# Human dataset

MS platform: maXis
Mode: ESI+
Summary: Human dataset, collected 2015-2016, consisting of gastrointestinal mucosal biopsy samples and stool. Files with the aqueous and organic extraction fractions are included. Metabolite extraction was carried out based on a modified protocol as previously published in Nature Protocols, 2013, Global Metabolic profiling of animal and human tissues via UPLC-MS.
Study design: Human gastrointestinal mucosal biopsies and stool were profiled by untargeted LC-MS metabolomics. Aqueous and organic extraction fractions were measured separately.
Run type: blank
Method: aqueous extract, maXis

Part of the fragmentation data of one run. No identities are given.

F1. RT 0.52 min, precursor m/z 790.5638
       M/Z    rel_int
    93.069         17
   123.115         17
   135.115         16
   178.893         18
   184.071         38
   184.115         16
   188.161         17
   226.905         16
   265.252         25
   304.935         18
   352.281         28
   366.144         20
   426.815         16
   462.738         16
   496.793         16
   519.251         25
   604.266         16
   605.547        100
   606.551         73
   606.682         17
   613.925         18
   775.588         22

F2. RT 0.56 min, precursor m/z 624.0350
       M/Z    rel_int
   269.933          1
   287.946          1
   289.942          1
   290.927          1
   291.940          1
   331.952          2
   351.961          2
   373.960          2
   393.967          4
   395.965          1
   411.975          2
   413.977          3
   415.972          4
   455.988          4
   457.985          2
   475.994          5
   477.989          7
   540.006         15
   541.009          2
   558.018          5
   622.029        100
   624.031          3

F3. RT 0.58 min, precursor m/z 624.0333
       M/Z    rel_int
   289.944          2
   290.924          2
   329.957          1
   331.953          2
   333.948          1
   351.960          2
   353.957          1
   373.969          1
   393.969          3
   395.959          1
   413.977          2
   415.971          2
   455.989          3
   457.982          2
   475.993          4
   477.991          7
   478.990          1
   540.005         16
   541.007          3
   558.015          5
   622.030        100
   624.034          3

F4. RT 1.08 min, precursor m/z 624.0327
       M/Z    rel_int
   125.991          1
   267.939          1
   289.940          2
   292.919          1
   311.943          1
   331.953          3
   351.959          2
   373.964          2
   391.973          1
   393.970          3
   413.974          2
   415.973          2
   455.986          4
   457.986          1
   475.991          4
   477.987          7
   478.983          1
   540.005         15
   541.007          3
   558.014          4
   622.029        100
   624.037          3

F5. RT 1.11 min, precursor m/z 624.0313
       M/Z    rel_int
   125.990          1
   269.935          1
   274.931          1
   289.941          2
   291.937          1
   331.953          2
   333.950          1
   351.958          2
   353.956          2
   393.970          5
   413.974          3
   415.970          3
   455.987          4
   457.985          1
   475.993          6
   477.986          7
   540.005         17
   541.008          2
   558.015          6
   559.015          1
   622.030        100
   624.030          4

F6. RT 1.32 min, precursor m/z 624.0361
       M/Z    rel_int
   287.947          1
   289.943          2
   290.926          2
   309.950          1
   329.960          1
   331.954          3
   351.958          1
   393.971          5
   413.976          3
   415.972          3
   416.964          1
   455.987          4
   457.982          1
   475.989          3
   477.989          8
   540.006         15
   541.008          2
   558.018          4
   622.029        100
   624.035          3

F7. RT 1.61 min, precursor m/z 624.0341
       M/Z    rel_int
   269.937          1
   289.942          1
   329.961          1
   331.956          3
   351.962          1
   352.944          1
   373.960          1
   393.970          5
   413.974          3
   414.963          1
   415.971          3
   455.987          4
   475.994          4
   477.988          6
   478.981          1
   540.006         17
   541.003          2
   558.018          6
   622.029        100
   624.034          3

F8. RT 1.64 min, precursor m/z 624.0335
       M/Z    rel_int
   289.945          2
   290.928          2
   309.956          1
   331.952          3
   333.949          2
   351.960          2
   373.965          2
   393.966          4
   395.965          1
   413.975          3
   415.969          3
   455.987          3
   457.982          2
   475.991          5
   477.989          7
   478.984          1
   540.006         16
   541.004          3
   558.016          6
   559.015          2
   622.028        100
   624.035          3

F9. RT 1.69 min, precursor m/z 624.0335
       M/Z    rel_int
   125.990          1
   245.939          1
   269.938          1
   289.943          2
   291.938          1
   331.954          3
   333.947          1
   351.963          1
   393.969          5
   395.966          1
   413.977          2
   415.970          4
   416.961          1
   455.987          4
   457.985          2
   475.993          5
   477.988          8
   540.005         15
   541.009          2
   558.016          6
   622.028        100
   624.031          2

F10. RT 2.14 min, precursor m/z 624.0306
       M/Z    rel_int
   269.935          1
   274.930          2
   287.951          1
   289.944          2
   329.965          2
   331.953          4
   351.960          2
   352.943          1
   353.950          1
   393.970          4
   413.976          3
   415.972          3
   455.987          4
   457.979          3
   475.992          3
   477.988          6
   478.995          2
   540.005         17
   541.007          3
   558.014          7
   622.029        100
   624.035          3

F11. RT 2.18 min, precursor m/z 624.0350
       M/Z    rel_int
   204.976          1
   248.915          1
   287.949          2
   289.942          2
   291.938          1
   331.951          4
   333.946          1
   351.962          2
   352.948          1
   353.951          2
   393.971          6
   413.976          3
   415.972          2
   455.986          3
   457.984          1
   475.991          4
   477.989          7
   540.004         17
   541.004          2
   558.013          7
   622.029        100
   624.031          4

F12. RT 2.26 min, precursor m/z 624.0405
       M/Z    rel_int
   247.929          1
   269.935          2
   289.942          2
   290.929          2
   309.954          2
   311.949          2
   331.953          4
   351.959          3
   352.943          2
   393.969          4
   395.965          1
   413.978          4
   415.971          3
   455.988          5
   457.984          2
   475.991          4
   477.990          7
   540.006         17
   541.008          2
   558.018          6
   622.029        100
   624.033          3

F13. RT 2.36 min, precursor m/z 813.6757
       M/Z    rel_int
   104.108          3
   124.999          3
   184.026          3
   184.071        100
   184.113          3
   185.076         12
   207.994         10
   239.229          3
   264.268          3
   265.250          4
   339.283          3
   341.297          3
   342.299          2
   355.303          3
   551.477          3
   605.545          4
   627.530          6
   629.545         20
   630.546          7
   631.551         11
   633.564          4
   813.669          3

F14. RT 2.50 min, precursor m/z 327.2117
       M/Z    rel_int
    74.914          6
    91.050          6
    95.084         13
   115.954          6
   123.076          7
   145.096          6
   149.132          8
   153.080          7
   159.921          6
   191.069          7
   211.144          6
   215.881          7
   222.851          6
   225.122          8
   227.134         13
   251.842          7
   253.078          7
   253.190          7
   263.872         12
   325.197         10
   325.301          6
   327.214        100

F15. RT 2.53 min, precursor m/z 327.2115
       M/Z    rel_int
    97.100          7
   104.972          6
   105.029          7
   107.078          6
   117.066          9
   119.102          6
   146.093          7
   152.114          7
   173.035          7
   173.124          7
   173.145         13
   177.159          7
   183.857          7
   207.107          7
   207.958          8
   233.890          7
   235.885          7
   247.225          7
   254.021          7
   285.277          7
   325.195         17
   327.211        100

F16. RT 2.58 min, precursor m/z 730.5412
       M/Z    rel_int
    97.058          6
   109.098         10
   121.095          9
   123.115          8
   135.110          8
   149.123          6
   184.065         16
   247.230         10
   265.241          9
   292.283          9
   294.301         13
   308.288         13
   337.256          8
   339.274        100
   340.276         28
   341.286          7
   367.308          8
   392.275         15
   393.275          7
   587.513          7
   589.536         12
   591.542         13

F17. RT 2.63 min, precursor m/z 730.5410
       M/Z    rel_int
    95.085          7
   135.112          9
   149.129         15
   155.002          8
   184.064         15
   265.238         14
   294.300          7
   295.305          7
   307.283         15
   308.285          7
   337.259         18
   339.273        100
   340.276         38
   341.289          8
   342.298          7
   367.311          9
   392.274         22
   393.278          9
   589.525         10
   590.528          8
   591.548         15
   592.540          8

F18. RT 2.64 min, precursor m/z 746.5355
       M/Z    rel_int
   111.110          8
   121.095          8
   123.109          7
   124.994          8
   135.110          9
   137.128          8
   184.065         97
   185.070          7
   247.233          7
   265.243         17
   267.250         13
   308.282          8
   310.258          7
   339.274         19
   340.287          8
   341.278          9
   603.508         18
   604.508         17
   605.522        100
   606.527         52
   607.525         20
   746.536          6

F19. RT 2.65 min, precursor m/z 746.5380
       M/Z    rel_int
   107.080          4
   109.096          5
   121.096          5
   135.113          5
   149.124          7
   161.125          5
   184.065        100
   185.070          4
   247.234          4
   265.237          8
   266.243          4
   267.255          4
   308.281          6
   310.296          6
   339.275          9
   340.275          5
   603.504         17
   604.507          7
   605.526         57
   606.525         58
   606.608          4
   607.536          6

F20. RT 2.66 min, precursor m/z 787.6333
       M/Z    rel_int
    95.081          3
    97.096          2
   109.095          4
   111.111          4
   123.113          5
   124.994          4
   135.111          3
   184.065         96
   185.067          8
   247.233          4
   265.242          6
   267.257          7
   339.275         10
   341.289         12
   352.267          6
   354.283          5
   603.505         10
   604.504          6
   605.525        100
   606.526         26
   606.625          2
   645.580          2

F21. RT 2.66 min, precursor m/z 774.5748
       M/Z    rel_int
   109.097          8
   121.098          6
   135.112          7
   155.002          7
   184.065        100
   185.070         18
   194.994          8
   247.231          7
   265.246          9
   338.290          8
   339.276         49
   340.276         14
   341.283         10
   385.247          5
   591.516         22
   592.517         11
   601.501          6
   631.535         18
   633.549         26
   634.554         17
   635.553          6
   774.583          7

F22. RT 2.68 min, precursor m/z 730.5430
       M/Z    rel_int
    95.084          6
   135.112          7
   153.119          5
   155.006          5
   184.064         10
   191.170          8
   247.231          5
   265.241         11
   294.307         10
   307.289         12
   308.282         12
   312.306          5
   337.259         10
   339.275        100
   340.281         27
   341.280          7
   390.261          6
   392.274         22
   393.281         10
   589.533          9
   590.534          7
   591.544         13

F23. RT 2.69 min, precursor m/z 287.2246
       M/Z    rel_int
   107.082         13
   109.099         13
   121.097         13
   131.079         13
   133.064         13
   134.094         12
   145.095         13
   147.104         13
   159.073         17
   159.109         19
   161.089         23
   171.112         11
   173.126         14
   187.116         17
   203.132         11
   226.160         12
   228.130         11
   229.143         15
   235.889         11
   256.175         13
   285.210        100
   287.225         45

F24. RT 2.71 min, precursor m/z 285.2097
       M/Z    rel_int
   109.096         16
   119.081         11
   121.094          8
   135.111          9
   137.135          7
   143.081         14
   145.097         13
   157.095          7
   159.076         11
   159.114         12
   161.127          8
   171.109         10
   172.083          8
   173.090          9
   177.123         11
   185.124         13
   199.142          9
   227.132          8
   229.149          9
   269.221          9
   283.198          9
   285.211        100

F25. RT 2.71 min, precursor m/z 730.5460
       M/Z    rel_int
   109.098         11
   121.095          9
   149.127          8
   155.006          8
   184.065          9
   265.244          7
   294.304         11
   307.290         16
   308.289          7
   337.257          7
   338.262          7
   339.274        100
   339.331          6
   340.279         31
   341.283          9
   392.277         22
   393.279         10
   466.315          8
   589.532          9
   590.529          6
   591.556         15
   592.554          8

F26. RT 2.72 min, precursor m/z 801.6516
       M/Z    rel_int
   104.102          3
   111.114          2
   123.114          2
   124.995          3
   184.066        100
   185.068         11
   186.071          2
   264.267          2
   265.247          3
   339.276          5
   340.275          3
   602.545          2
   603.510          2
   605.529          5
   619.549          3
   620.541          2
   621.533          2
   659.574         11
   660.577         11
   661.577          4
   799.480          2
   801.642          4

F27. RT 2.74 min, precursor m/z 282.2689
       M/Z    rel_int
   109.100         44
   119.082         49
   123.072         34
   131.085         56
   133.093         37
   135.110         50
   136.125         44
   143.081        100
   145.096         73
   147.076         62
   149.018         38
   153.126         43
   159.074         50
   163.145         45
   168.083         34
   175.148         35
   197.125         53
   210.880         34
   227.860         55
   230.856         37
   240.147         41
   267.206         43

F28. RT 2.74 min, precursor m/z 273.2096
       M/Z    rel_int
   105.066         13
   107.081         13
   119.079         17
   129.061         15
   135.081         12
   143.082         13
   145.093         20
   155.078         13
   159.107         19
   173.092         12
   173.125         14
   189.121         25
   189.159         12
   199.141         13
   201.157         14
   203.133         15
   217.155         19
   229.151         12
   229.183         12
   258.187         18
   271.196         14
   273.211        100

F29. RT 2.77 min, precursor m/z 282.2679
       M/Z    rel_int
   109.100         47
   121.098         61
   135.113         70
   141.068         57
   145.095         56
   149.127         40
   150.025         50
   155.080         55
   159.078         90
   161.129         61
   163.105         68
   166.080         41
   171.073        100
   173.089         74
   173.128         60
   183.110         49
   198.101         54
   199.139         52
   201.125         70
   211.116         41
   213.121         52
   243.164         72

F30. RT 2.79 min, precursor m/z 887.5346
       M/Z    rel_int
   105.068          9
   109.099         10
   123.111          9
   133.098          9
   137.133         10
   171.108         10
   184.066         35
   203.172         13
   267.263         20
   269.216         11
   283.011         56
   341.293         76
   342.303         16
   343.302         10
   395.312         11
   603.525         10
   605.534         17
   625.496         10
   627.514        100
   628.513         50
   629.527         57
   630.528         10

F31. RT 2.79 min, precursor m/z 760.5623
       M/Z    rel_int
    98.980          3
   124.996          3
   135.071          2
   149.127          3
   184.067        100
   185.071          8
   186.072          5
   226.130          2
   265.243          3
   280.247          3
   313.263          4
   339.278         12
   352.260          3
   366.300          3
   369.329          3
   577.500         19
   578.496          4
   579.499          4
   617.570          3
   619.567          3
   664.601          3
   758.548          3

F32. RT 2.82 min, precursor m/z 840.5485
       M/Z    rel_int
    95.083          5
   122.100          5
   123.109          5
   133.096          4
   137.128          4
   140.040          4
   184.068        100
   207.990          8
   265.246          4
   267.263          4
   268.267          4
   363.288          3
   449.384          3
   577.501         20
   578.509         12
   579.520          3
   653.539          9
   654.528          5
   655.550         36
   656.554         16
   657.553          6
   659.579          6

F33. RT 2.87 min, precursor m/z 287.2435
       M/Z    rel_int
   105.072         15
   107.089         20
   123.083         13
   123.122         14
   135.083         45
   135.121         13
   143.089         14
   145.103         30
   147.121         17
   149.135         16
   159.120         15
   161.135         18
   165.129         14
   171.120         21
   173.135         17
   177.135         18
   185.134         18
   187.149         15
   227.188         16
   269.231         25
   285.228         29
   287.243        100

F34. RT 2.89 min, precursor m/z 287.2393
       M/Z    rel_int
   107.085         14
   119.085         17
   123.118         13
   133.101         23
   135.081         26
   135.116         13
   143.086         12
   145.101         15
   147.120         17
   157.102         16
   159.119         12
   163.147         13
   165.130         12
   171.120         15
   173.132         14
   177.126         12
   179.147         12
   189.132         14
   213.163         14
   269.226         29
   285.222         26
   287.239        100

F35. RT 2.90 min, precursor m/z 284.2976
       M/Z    rel_int
    91.055         18
    95.085         17
   121.101         33
   123.116         19
   131.085         17
   133.099         19
   134.098         23
   137.138         17
   143.084         25
   157.103         25
   161.098         29
   161.135         26
   171.083         24
   171.118         38
   175.151         24
   187.149         31
   189.125         25
   199.153         18
   211.144         24
   269.221         19
   282.226         32
   284.297        100

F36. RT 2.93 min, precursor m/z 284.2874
       M/Z    rel_int
    95.081         23
   107.087         25
   119.085         23
   121.099         21
   131.085         28
   133.097         24
   135.080         22
   135.111         28
   143.082         39
   145.096         22
   147.115         25
   161.094         21
   161.129         28
   163.114         24
   171.112         47
   187.145         40
   201.159         28
   243.199         24
   245.188         22
   259.199         23
   269.219         22
   284.291        100

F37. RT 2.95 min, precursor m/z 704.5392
       M/Z    rel_int
    93.068          9
   109.097         10
   111.114          9
   121.102         10
   135.111          9
   184.071         42
   186.073         12
   240.239         10
   279.266         20
   282.275         16
   292.291         11
   307.284          9
   313.264        100
   314.273         27
   339.282         58
   340.284         10
   364.253         22
   392.289         10
   561.519          9
   563.527         10
   565.551         33
   566.534         25

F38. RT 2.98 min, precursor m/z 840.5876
       M/Z    rel_int
    98.110          4
   165.174          4
   184.076        100
   185.079          6
   189.169          4
   208.001          7
   265.261          5
   315.274          4
   321.308          4
   339.293          6
   341.319          4
   342.321          4
   577.519         18
   578.528          8
   579.545          4
   633.597          4
   653.562         14
   654.552          7
   655.571         29
   656.580         11
   657.587          7
   659.604          6

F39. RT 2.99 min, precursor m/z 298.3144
       M/Z    rel_int
   109.107         16
   113.115         15
   124.101         15
   125.133         15
   137.055         16
   147.117         15
   159.117         16
   165.985         14
   184.091         14
   185.132         18
   187.109         14
   213.144         18
   214.225         17
   216.998         18
   219.992         15
   227.190         16
   229.202         15
   243.177         14
   244.179         15
   255.219         16
   256.275         22
   298.317        100

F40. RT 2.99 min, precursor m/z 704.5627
       M/Z    rel_int
   107.087         17
   109.106         11
   156.115         12
   169.199         11
   184.075         43
   184.112         11
   185.082         16
   219.216         12
   258.242         11
   265.258         13
   307.306         13
   311.264         14
   313.279        100
   339.292         71
   340.296         19
   341.316         16
   364.272         18
   392.287         24
   438.401         14
   466.327         11
   557.352         11
   565.560         33

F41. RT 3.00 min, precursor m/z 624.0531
       M/Z    rel_int
   125.994          1
   287.959          1
   290.932          2
   291.950          1
   329.968          1
   331.967          2
   353.967          1
   371.982          2
   391.986          1
   393.983          4
   413.993          2
   415.986          2
   456.003          5
   476.009          2
   478.006          6
   479.009          1
   540.021         12
   541.022          3
   558.035          6
   602.041          1
   622.049        100
   624.049          2

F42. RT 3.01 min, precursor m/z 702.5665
       M/Z    rel_int
   115.081         13
   135.120         20
   136.123         20
   175.083         17
   184.077         28
   219.186         13
   266.288         27
   279.274         26
   284.297         12
   306.290         15
   313.283         85
   314.285         15
   339.298        100
   340.308         20
   364.272         14
   365.276         14
   390.294         25
   392.312         20
   471.142         12
   490.428         13
   564.567         16
   565.575         18

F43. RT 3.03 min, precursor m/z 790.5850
       M/Z    rel_int
    97.103          3
   109.105          4
   121.104          3
   135.122          2
   137.136          2
   155.014          3
   184.078         45
   185.081          3
   265.260          9
   266.262          3
   267.278          6
   339.302         10
   340.303          3
   341.315          7
   352.296          9
   354.311          3
   421.288          3
   603.551         10
   604.555          6
   605.569        100
   606.572         47
   607.575          8

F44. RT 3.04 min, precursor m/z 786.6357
       M/Z    rel_int
   109.105          4
   111.123          3
   121.105          3
   123.121          3
   125.005          3
   135.122          3
   155.015          2
   184.078        100
   185.084         11
   249.264          2
   265.260          8
   267.275          3
   339.299         12
   340.304          3
   341.319          3
   352.290          9
   421.287          2
   448.365          3
   603.555         20
   604.552          7
   605.565         79
   606.565          5

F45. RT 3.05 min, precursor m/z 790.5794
       M/Z    rel_int
    95.087          2
   109.104          5
   111.119          5
   121.105          3
   123.122          3
   137.137          3
   184.078         55
   185.082          6
   247.246          2
   265.259          9
   267.275          5
   339.298          6
   340.302          2
   341.311         10
   352.294         14
   353.292          3
   354.309          3
   603.546          9
   604.552          4
   605.566        100
   606.570         41
   607.574         13

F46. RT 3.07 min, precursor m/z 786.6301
       M/Z    rel_int
    95.088          2
   121.105          2
   123.123          3
   135.122          4
   137.136          2
   155.015          3
   184.078        100
   185.080          8
   197.230          3
   247.246          5
   265.256          7
   267.277          5
   267.300          2
   337.279          2
   339.299         15
   341.316          5
   352.293          8
   603.550         20
   604.550          7
   605.565         81
   606.569          5
   786.630          3

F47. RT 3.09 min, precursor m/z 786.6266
       M/Z    rel_int
    95.089          3
   109.102          3
   111.117          2
   123.119          2
   125.003          2
   135.118          4
   149.136          4
   184.076        100
   185.080          8
   247.245          3
   265.256          5
   267.268          8
   339.293         14
   341.309          4
   350.272          2
   352.295          3
   603.546         20
   604.545          6
   605.561         72
   605.647          4
   606.557          6
   647.614          3

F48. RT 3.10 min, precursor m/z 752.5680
       M/Z    rel_int
   121.106         14
   131.090         13
   149.108         12
   184.078        100
   185.083         19
   243.150         12
   289.255         12
   292.212         14
   308.309         14
   337.282         17
   361.284         18
   362.279         39
   363.250         12
   363.299         15
   577.540         15
   578.530         17
   611.534         14
   611.580         12
   709.519         20
   749.630         14
   749.824         13
   752.569         17

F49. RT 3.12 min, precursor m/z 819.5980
       M/Z    rel_int
    97.127          4
   104.113          3
   107.087          4
   109.101          5
   135.114          4
   184.073        100
   185.077         20
   186.078          4
   265.251          7
   283.277          4
   339.293          4
   341.290          4
   352.291          5
   353.289          5
   426.945          4
   605.534          5
   630.546          4
   631.570         22
   632.568         11
   633.584         41
   634.584         26
   635.590         12

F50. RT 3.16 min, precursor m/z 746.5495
       M/Z    rel_int
    58.937          5
   109.098          9
   125.003          7
   138.130          6
   163.145          8
   184.069        100
   265.251         13
   308.282          6
   310.309          6
   324.243          5
   339.283         12
   340.284          7
   341.290         14
   355.302          5
   367.310          7
   577.505         15
   603.529         15
   603.542         11
   605.539         87
   606.536         42
   607.510         10
   607.560          8

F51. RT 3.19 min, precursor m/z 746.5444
       M/Z    rel_int
    95.081          6
   135.111          7
   137.130          6
   155.002          6
   184.066        100
   184.094          6
   229.139          5
   247.227          7
   265.245          9
   267.256          6
   308.282          6
   312.078          5
   339.272         17
   340.282          6
   578.506          9
   603.516         11
   604.526          7
   605.534         70
   606.532         45
   607.486          6
   607.537         16
   656.122          5

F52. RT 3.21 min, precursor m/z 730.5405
       M/Z    rel_int
   109.096         13
   125.126          7
   135.109          9
   149.125          6
   177.156          7
   184.064          8
   247.232          7
   265.241          8
   289.271          7
   294.303          8
   307.283         24
   308.281         12
   322.331          6
   338.269          6
   339.273        100
   340.275         39
   341.275          9
   368.309          7
   390.252          6
   392.275         19
   589.525         10
   591.549         11

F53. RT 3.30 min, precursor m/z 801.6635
       M/Z    rel_int
    95.086          4
   124.995          5
   141.929          3
   184.069        100
   185.074         14
   204.084          3
   221.106          3
   264.257          4
   265.292          3
   266.252          3
   305.041          3
   321.306          3
   334.300          3
   336.980          3
   339.277          4
   604.572          3
   605.538         12
   617.557          3
   619.545          5
   659.584         15
   660.583          8
   661.601          6

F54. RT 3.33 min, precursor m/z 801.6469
       M/Z    rel_int
   124.993          5
   134.161          4
   158.975          4
   184.064        100
   185.066          9
   247.228          5
   264.265          5
   283.933          4
   291.274          4
   308.285          6
   339.276          6
   340.268          4
   366.310          4
   492.298          4
   605.522         17
   619.533          5
   619.583          5
   659.567         19
   660.570          7
   661.583          5
   662.583          7
   801.640          5

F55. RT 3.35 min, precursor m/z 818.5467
       M/Z    rel_int
   109.097          7
   155.006          5
   184.064        100
   185.067          7
   265.243         13
   293.269          6
   295.284          5
   339.263          7
   340.276          5
   352.267          5
   382.320          5
   426.919          5
   605.525         11
   606.542          4
   629.519          8
   630.518         24
   631.526         25
   632.540         14
   633.550         43
   633.615         11
   634.555         23
   816.625          6

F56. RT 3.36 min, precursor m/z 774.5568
       M/Z    rel_int
    97.095         19
   109.100         16
   155.002         16
   184.064        100
   264.256         18
   265.231         25
   307.287         14
   339.274         66
   340.273         14
   352.254         14
   357.217         13
   369.321         15
   385.242         17
   389.290         14
   577.485         14
   591.509         65
   592.498         15
   631.531         20
   633.548         54
   633.633         14
   634.557         57
   635.546         14

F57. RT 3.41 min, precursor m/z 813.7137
       M/Z    rel_int
   107.089          4
   109.107          4
   121.106          4
   125.003          4
   184.079        100
   185.081          5
   203.190          3
   208.007         14
   247.249          3
   264.273          3
   265.266          3
   289.263          3
   293.289          3
   339.300          8
   341.324          6
   551.535          3
   627.565          8
   628.574          3
   629.574         33
   630.582         15
   631.589         17
   632.587          6

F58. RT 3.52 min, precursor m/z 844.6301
       M/Z    rel_int
   109.103         18
   123.121         17
   168.073         15
   184.076        100
   204.086         28
   239.064         14
   264.267         13
   321.317         12
   339.292         12
   352.286         15
   395.381         12
   408.339         14
   605.558         19
   655.565         16
   657.599         24
   658.565         19
   659.601         70
   660.618         32
   661.626         42
   662.622         17
   679.693         12
   842.730         14

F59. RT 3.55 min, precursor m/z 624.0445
       M/Z    rel_int
   248.978          1
   269.943          2
   289.947          1
   290.937          2
   331.960          2
   333.957          2
   351.966          2
   352.950          2
   393.980          4
   395.969          2
   413.982          3
   415.984          2
   455.993          2
   457.990          2
   476.004          5
   478.000          6
   478.994          1
   540.018         16
   541.020          2
   558.028          6
   622.041        100
   624.042          3

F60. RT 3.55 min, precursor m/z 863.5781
       M/Z    rel_int
    95.088         13
   101.100         12
   109.106         21
   123.119         19
   165.164         14
   184.077         77
   185.076         25
   261.270         13
   263.232         21
   264.242         13
   265.255         19
   266.258         13
   267.278         21
   337.280         14
   339.310         17
   341.307         28
   342.323         13
   601.536         19
   603.544        100
   604.548         59
   605.562         99
   606.559         61

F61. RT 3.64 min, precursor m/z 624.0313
       M/Z    rel_int
   245.931          2
   269.936          2
   274.930          1
   289.940          3
   331.954          3
   351.965          2
   353.947          1
   373.965          1
   393.969          5
   395.969          1
   413.979          3
   415.967          3
   455.985          4
   475.991          5
   477.988          7
   478.983          1
   540.006         17
   541.012          2
   558.014          4
   559.023          2
   622.028        100
   624.032          3

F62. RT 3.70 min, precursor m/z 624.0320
       M/Z    rel_int
   125.990          2
   270.000          1
   274.932          1
   291.938          1
   311.947          1
   331.953          3
   333.947          2
   351.956          2
   393.969          3
   395.958          1
   413.974          3
   414.952          1
   415.969          3
   455.989          4
   475.996          4
   477.994          6
   540.007         14
   541.005          2
   558.014          6
   622.029        100
   622.194          1
   624.028          4

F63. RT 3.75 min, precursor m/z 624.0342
       M/Z    rel_int
   167.997          2
   247.937          1
   289.941          2
   309.956          1
   329.960          2
   331.951          4
   351.955          2
   353.955          1
   393.968          4
   413.976          3
   415.972          3
   416.959          1
   455.987          3
   475.993          3
   477.989          7
   478.988          2
   540.005         16
   541.006          3
   542.013          1
   558.015          6
   622.029        100
   624.031          3
